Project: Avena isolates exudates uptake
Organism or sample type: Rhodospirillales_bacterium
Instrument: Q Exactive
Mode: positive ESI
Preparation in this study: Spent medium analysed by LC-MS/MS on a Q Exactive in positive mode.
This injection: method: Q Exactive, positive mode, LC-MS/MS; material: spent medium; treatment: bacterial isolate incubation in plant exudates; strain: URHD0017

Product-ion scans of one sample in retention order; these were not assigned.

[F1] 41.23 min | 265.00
{"msms": {"77.0130": 1, "166.1471": 1, "181.9319": 1, "196.9661": 2, "214.9767": 2, "223.9775": 36, "241.9880": 100, "256.0038": 27}}

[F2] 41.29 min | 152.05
{"msms": {"58.0662": 30, "59.0738": 32, "97.9052": 3, "135.0477": 4, "147.8216": 4, "150.0580": 4, "152.0475": 100}}

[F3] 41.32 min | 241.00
{"msms": {"60.0454": 3, "80.8817": 2, "136.1339": 2, "153.1536": 2, "175.9519": 2, "210.0634": 2, "213.9936": 24, "220.1133": 2, "223.9768": 10, "231.9833": 3, "232.0032": 20, "241.0037": 100}}

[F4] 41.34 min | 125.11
{"msms": {"57.0886": 3, "57.9031": 3, "111.0211": 33, "118.9387": 5, "121.0700": 4, "125.1077": 100}}

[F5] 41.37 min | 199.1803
{"msms": {"69.0708": 20, "72.0453": 3, "74.0974": 100, "83.0864": 3, "100.0763": 25, "111.1177": 17, "114.0623": 3, "120.1623": 2, "126.0507": 2, "171.8849": 3, "199.1814": 34}}

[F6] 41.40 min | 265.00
{"msms": {"56.0144": 1, "106.8769": 1, "223.9772": 37, "223.9976": 2, "241.9879": 100, "251.9825": 2, "256.0035": 29, "265.0038": 82}}

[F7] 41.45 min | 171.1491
{"msms": {"53.9281": 2, "72.0453": 52, "83.0861": 10, "89.0717": 94, "171.1496": 100}}

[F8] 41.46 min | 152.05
{"msms": {"58.0661": 22, "59.0740": 28, "82.8870": 4, "152.0477": 100}}

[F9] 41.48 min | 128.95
{"msms": {"55.0554": 4, "62.9827": 32, "128.9539": 100}}

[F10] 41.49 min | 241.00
{"msms": {"57.0886": 2, "63.9072": 2, "213.9928": 22, "223.9779": 10, "232.0035": 22, "241.0039": 100}}

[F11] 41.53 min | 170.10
{"msms": {"72.0453": 55, "89.0717": 99, "106.9455": 6, "170.0965": 100}}

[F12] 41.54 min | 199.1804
{"msms": {"57.0710": 2, "69.0709": 16, "72.0451": 3, "74.0974": 100, "100.0766": 30, "111.1174": 16, "150.8575": 2, "195.2021": 3, "199.1815": 27}}

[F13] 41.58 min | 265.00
{"msms": {"50.9412": 1, "97.0412": 1, "196.9666": 2, "223.9771": 38, "241.9880": 100, "256.0036": 29, "265.0040": 69}}

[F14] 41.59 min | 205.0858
{"msms": {"57.0708": 16, "78.1044": 3, "116.0534": 16, "149.0237": 100}}

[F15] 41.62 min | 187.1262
{"msms": {"52.9343": 2, "83.0863": 13, "88.0224": 100, "90.0852": 2, "187.1268": 38}}

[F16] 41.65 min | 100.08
{"msms": {"55.0554": 6, "59.0614": 100, "60.0454": 6, "83.0864": 12, "100.0764": 41}}

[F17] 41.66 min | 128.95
{"msms": {"54.0480": 4, "62.9828": 28, "128.9539": 100}}

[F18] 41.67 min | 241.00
{"msms": {"70.9628": 2, "115.8839": 3, "213.9926": 25, "223.9779": 13, "232.0039": 18, "241.0039": 100}}

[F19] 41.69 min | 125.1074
{"msms": {"63.9267": 2, "69.0456": 3, "110.0849": 3, "111.0211": 16, "125.1078": 100}}

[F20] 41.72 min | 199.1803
{"msms": {"59.9005": 2, "68.9665": 2, "69.0710": 16, "72.0455": 3, "74.0973": 100, "83.0863": 3, "100.0765": 27, "111.1174": 13, "199.1815": 23}}

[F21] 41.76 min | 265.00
{"msms": {"126.1342": 1, "196.9674": 3, "202.8831": 2, "223.9774": 39, "237.9946": 2, "241.9880": 100, "256.0036": 32}}

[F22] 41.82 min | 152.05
{"msms": {"52.9277": 7, "52.9373": 6, "58.0662": 18, "59.0740": 28, "85.9733": 6, "152.0477": 100}}

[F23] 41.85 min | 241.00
{"msms": {"213.9933": 25, "223.9772": 15, "232.0028": 25, "241.0039": 100}}

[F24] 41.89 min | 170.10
{"msms": {"72.0454": 57, "83.0865": 5, "89.0717": 100, "92.0502": 5, "170.0967": 83}}

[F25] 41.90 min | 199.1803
{"msms": {"54.0311": 2, "57.0168": 2, "69.0708": 17, "72.0455": 2, "74.0973": 100, "100.0764": 30, "106.0312": 2, "111.1173": 16, "199.1811": 37}}

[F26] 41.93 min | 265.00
{"msms": {"71.0897": 1, "122.1446": 1, "196.9656": 2, "223.9772": 34, "241.9878": 100, "242.0127": 3, "256.0037": 26, "265.0038": 82}}

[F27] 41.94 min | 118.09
{"msms": {"50.9744": 2, "58.0663": 5, "59.0740": 12, "118.0868": 100}}

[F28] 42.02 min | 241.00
{"msms": {"56.9267": 3, "78.0289": 3, "200.8873": 4, "213.9930": 30, "223.9772": 8, "232.0042": 17, "241.0040": 100}}

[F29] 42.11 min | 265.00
{"msms": {"67.9805": 1, "70.9837": 1, "155.1321": 2, "176.0894": 1, "212.8790": 2, "214.9760": 2, "223.9773": 38, "241.9879": 100, "256.0039": 27, "265.0038": 79}}

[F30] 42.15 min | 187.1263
{"msms": {"83.0864": 15, "88.0223": 100, "91.0321": 2, "104.9926": 4, "187.1269": 42}}

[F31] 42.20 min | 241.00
{"msms": {"82.0630": 3, "130.9226": 4, "213.9929": 24, "223.9774": 8, "232.0033": 24, "241.0039": 100}}

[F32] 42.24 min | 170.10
{"msms": {"72.0454": 55, "83.0864": 5, "85.9573": 4, "89.0717": 100, "170.0969": 64}}

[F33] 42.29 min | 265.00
{"msms": {"55.9230": 1, "70.1044": 1, "156.1598": 1, "193.0824": 2, "223.9776": 36, "237.9938": 2, "241.9879": 100, "242.0127": 3, "256.0040": 23, "265.0040": 72}}

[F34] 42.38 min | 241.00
{"msms": {"57.0313": 17, "109.0437": 17, "143.8985": 19, "169.1213": 17, "213.9929": 99, "223.9772": 33, "232.0038": 100}}

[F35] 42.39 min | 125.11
{"msms": {"50.6293": 2, "51.7776": 3, "67.6342": 3, "97.3981": 3, "111.0212": 23, "118.5318": 3, "125.1078": 100}}

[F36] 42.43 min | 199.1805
{"msms": {"69.0709": 15, "72.0456": 3, "74.0974": 100, "75.1009": 2, "100.0765": 25, "111.1175": 14, "159.9346": 2, "199.1810": 36}}

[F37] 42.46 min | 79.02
{"msms": {"52.4958": 2, "54.0841": 2, "61.0117": 25, "62.0197": 3, "62.5198": 2, "63.9988": 77, "79.0221": 100}}

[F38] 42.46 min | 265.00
{"msms": {"54.0110": 1, "109.9953": 2, "131.8744": 2, "196.9663": 2, "223.9777": 37, "241.9881": 100, "242.0127": 3, "256.0038": 29}}

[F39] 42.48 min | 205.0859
{"msms": {"57.0710": 18, "97.9731": 4, "116.0539": 27, "149.0239": 100}}

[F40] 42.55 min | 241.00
{"msms": {"70.0909": 13, "76.0904": 14, "113.1425": 14, "212.8664": 18, "213.9928": 100, "223.9776": 24, "232.0026": 51}}

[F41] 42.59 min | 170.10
{"msms": {"66.0685": 3, "72.0454": 45, "83.0865": 6, "89.0717": 100, "170.0970": 85}}

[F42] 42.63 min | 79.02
{"msms": {"56.0119": 2, "58.5911": 2, "61.0117": 23, "62.0195": 3, "63.9988": 62, "79.0222": 100}}

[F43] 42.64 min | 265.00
{"msms": {"69.0749": 1, "89.0089": 2, "110.1119": 1, "168.1575": 2, "223.9773": 35, "241.9879": 100, "256.0034": 27}}

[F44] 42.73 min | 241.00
{"msms": {"55.9021": 4, "97.8557": 4, "158.0455": 4, "213.9932": 24, "223.9769": 8, "232.0050": 15, "241.0038": 100}}

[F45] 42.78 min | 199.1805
{"msms": {"59.9503": 2, "66.9640": 2, "69.0708": 11, "71.0860": 2, "72.0453": 2, "74.0974": 100, "83.0865": 2, "100.0765": 25, "111.1174": 15, "143.8948": 2, "185.1604": 2, "199.1811": 35}}

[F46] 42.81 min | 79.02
{"msms": {"50.8744": 2, "57.5844": 2, "61.0118": 23, "62.0195": 6, "62.9910": 4, "63.9988": 90, "79.0221": 100}}

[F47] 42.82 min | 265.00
{"msms": {"154.8260": 2, "166.1388": 2, "190.0063": 2, "223.9774": 36, "241.9880": 100, "242.0127": 4, "256.0041": 22, "265.0040": 84}}

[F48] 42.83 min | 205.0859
{"msms": {"57.0709": 21, "116.0533": 17, "149.0238": 100, "153.8733": 3}}

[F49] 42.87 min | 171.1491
{"msms": {"72.0454": 44, "83.0864": 8, "86.0400": 2, "89.0718": 92, "171.1497": 100}}

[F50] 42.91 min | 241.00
{"msms": {"213.9935": 25, "223.9780": 5, "232.0040": 26, "241.0039": 100}}

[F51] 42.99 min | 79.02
{"msms": {"52.0635": 1, "56.7347": 1, "60.2151": 2, "61.0117": 19, "62.0195": 4, "63.9988": 75, "65.7223": 2, "66.8499": 2, "74.7827": 2, "79.0221": 100}}

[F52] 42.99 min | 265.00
{"msms": {"223.9773": 36, "241.9881": 100, "256.0040": 24}}

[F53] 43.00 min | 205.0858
{"msms": {"57.0709": 22, "102.8532": 3, "116.0535": 18, "149.0238": 100}}
